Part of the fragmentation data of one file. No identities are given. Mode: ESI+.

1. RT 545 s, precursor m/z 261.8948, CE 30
m/z | Intensität
:-: | :-:
56.993 | 56
70.884 | 55
76.922 | 57
105.105 | 55
106.067 | 60
118.072 | 55
152.121 | 58
154.198 | 57
164.857 | 56
175.033 | 56
200.824 | 56
209.203 | 100
212.155 | 56
233.900 | 58
246.110 | 58
250.090 | 55
256.888 | 68
256.889 | 82

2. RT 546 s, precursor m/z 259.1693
m/z | Intensität
:-: | :-:
259.169 | 100

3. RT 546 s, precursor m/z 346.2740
m/z | Intensität
:-: | :-:
346.274 | 100

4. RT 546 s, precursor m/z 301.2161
m/z | Intensität
:-: | :-:
301.216 | 100

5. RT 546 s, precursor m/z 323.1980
m/z | Intensität
:-: | :-:
323.198 | 100

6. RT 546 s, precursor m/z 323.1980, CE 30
m/z | Intensität
:-: | :-:
303.495 | 1
323.198 | 100

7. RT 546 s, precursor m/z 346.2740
m/z | Intensität
:-: | :-:
346.274 | 100

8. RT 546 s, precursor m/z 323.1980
m/z | Intensität
:-: | :-:
323.198 | 100

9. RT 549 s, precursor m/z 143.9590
m/z | Intensität
:-: | :-:
141.959 | 39
143.959 | 100

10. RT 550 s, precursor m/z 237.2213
m/z | Intensität
:-: | :-:
237.221 | 100

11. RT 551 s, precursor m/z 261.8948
m/z | Intensität
:-: | :-:
261.895 | 100

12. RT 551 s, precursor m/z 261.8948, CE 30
m/z | Intensität
:-: | :-:
57.935 | 66
60.923 | 57
63.893 | 59
68.967 | 60
113.872 | 56
187.830 | 56
199.892 | 65
209.199 | 84
209.200 | 59
209.203 | 85
209.205 | 100
209.209 | 73
227.993 | 57
233.900 | 62
238.880 | 62
256.889 | 76
256.891 | 58
261.895 | 61

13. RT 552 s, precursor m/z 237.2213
m/z | Intensität
:-: | :-:
237.221 | 100

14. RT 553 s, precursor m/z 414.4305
m/z | Intensität
:-: | :-:
414.431 | 100

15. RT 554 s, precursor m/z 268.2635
m/z | Intensität
:-: | :-:
268.263 | 100

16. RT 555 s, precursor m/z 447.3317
m/z | Intensität
:-: | :-:
447.332 | 100

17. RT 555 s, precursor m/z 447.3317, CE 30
m/z | Intensität
:-: | :-:
57.071 | 10
73.029 | 4
81.888 | 1
101.060 | 2
128.900 | 1
137.140 | 1
144.940 | 1
171.138 | 100
209.153 | 1
216.201 | 1
231.817 | 1
258.988 | 1
305.266 | 1
313.856 | 1
400.263 | 1
415.872 | 1
435.303 | 1
438.706 | 1

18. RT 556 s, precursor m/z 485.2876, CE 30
m/z | Intensität
:-: | :-:
54.913 | 5
61.056 | 6
86.079 | 6
88.873 | 6
137.971 | 5
177.791 | 6
241.246 | 6
247.957 | 6
311.371 | 6
313.090 | 6
322.746 | 6
322.959 | 7
327.029 | 6
339.066 | 6
339.094 | 6
462.000 | 6
463.711 | 6
485.287 | 100

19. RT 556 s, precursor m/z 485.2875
m/z | Intensität
:-: | :-:
124.087 | 5
139.988 | 11
141.983 | 5
143.959 | 6
161.096 | 7
170.096 | 4
171.138 | 5
171.149 | 10
184.986 | 15
186.981 | 6
282.279 | 50
283.282 | 10
391.284 | 8
464.359 | 100
465.362 | 27
466.364 | 5
469.313 | 44
470.316 | 12

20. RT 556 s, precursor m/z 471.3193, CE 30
m/z | Intensität
:-: | :-:
68.962 | 2
82.031 | 2
105.884 | 2
111.080 | 2
143.033 | 2
144.900 | 2
156.973 | 2
175.107 | 2
187.967 | 2
291.011 | 2
317.684 | 2
350.238 | 2
381.694 | 2
447.187 | 2
471.320 | 100

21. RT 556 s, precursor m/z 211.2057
m/z | Intensität
:-: | :-:
211.206 | 100

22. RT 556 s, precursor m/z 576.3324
m/z | Intensität
:-: | :-:
576.332 | 100

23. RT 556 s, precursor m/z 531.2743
m/z | Intensität
:-: | :-:
531.274 | 100

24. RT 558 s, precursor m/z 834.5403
m/z | Intensität
:-: | :-:
834.540 | 100

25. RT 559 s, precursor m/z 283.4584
m/z | Intensität
:-: | :-:
184.986 | 30
265.253 | 100

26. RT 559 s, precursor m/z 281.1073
m/z | Intensität
:-: | :-:
281.109 | 100

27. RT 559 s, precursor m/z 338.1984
m/z | Intensität
:-: | :-:
338.198 | 100

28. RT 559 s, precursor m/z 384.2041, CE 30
m/z | Intensität
:-: | :-:
69.058 | 9
147.990 | 11
159.990 | 12
170.011 | 18
172.027 | 12
174.006 | 94
176.022 | 15
181.052 | 13
182.011 | 10
184.027 | 51
188.022 | 100
198.043 | 34
202.037 | 84
209.204 | 12
212.058 | 9
216.053 | 15
296.152 | 9
338.199 | 77

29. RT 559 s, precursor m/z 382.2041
m/z | Intensität
:-: | :-:
381.206 | 14
382.204 | 100

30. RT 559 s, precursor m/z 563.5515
m/z | Intensität
:-: | :-:
563.551 | 100
